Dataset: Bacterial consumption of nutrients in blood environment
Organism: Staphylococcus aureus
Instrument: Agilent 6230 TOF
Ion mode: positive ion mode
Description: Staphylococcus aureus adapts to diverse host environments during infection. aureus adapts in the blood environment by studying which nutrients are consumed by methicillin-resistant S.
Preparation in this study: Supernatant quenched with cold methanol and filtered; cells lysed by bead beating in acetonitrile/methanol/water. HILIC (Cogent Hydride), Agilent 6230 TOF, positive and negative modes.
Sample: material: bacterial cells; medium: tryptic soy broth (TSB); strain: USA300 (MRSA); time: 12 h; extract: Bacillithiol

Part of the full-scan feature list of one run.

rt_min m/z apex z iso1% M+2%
11.87 397.180 1.7e4 - - -
11.87 453.217 1.6e4 - - -
11.87 794.309 1.4e4 - - -
11.87 397.224 1.1e4 - - -
11.87 673.171 1.0e4 - - -
11.87 429.328 9.6e3 - - -
11.87 775.296 9.2e3 - - -
11.87 673.064 8.6e3 - - -
11.87 305.225 8.5e3 - - -
11.87 597.160 8.1e3 - - -
11.87 349.187 7.5e3 - - -
11.87 671.067 7.2e3 - - -
11.87 598.140 6.6e3 - - -
11.87 675.063 6.4e3 - - -
11.88 338.058 3.9e4 - - -
11.88 196.108 2.9e4 - - -
11.88 340.055 1.3e4 - - -
11.88 360.041 8.4e3 - - -
11.88 114.017 8.2e3 - - -
11.88 255.219 6.3e3 - - -
11.88 440.223 5.7e3 - - -
11.90 210.200 1.8e4 - - -
11.90 206.063 1.2e4 - - -
11.90 133.033 7.6e3 - - -
11.90 552.135 6.8e3 - - -
11.90 580.310 6.8e3 - - -
11.90 288.218 6.4e3 - - -
11.92 226.018 4.6e4 - - -
11.92 91.505 4.5e4 - - -
11.92 132.533 4.1e4 - - -
11.92 184.989 3.9e4 - - -
11.92 206.579 3.1e4 - - -
11.92 184.078 2.8e4 - - -
11.92 83.997 2.7e4 - - -
11.92 169.567 2.3e4 - - -
11.92 111.521 2.3e4 - - -
11.92 91.545 2.1e4 - - -
11.92 243.034 2.0e4 - - -
11.92 132.031 1.8e4 - - -
11.92 228.014 1.8e4 - - -
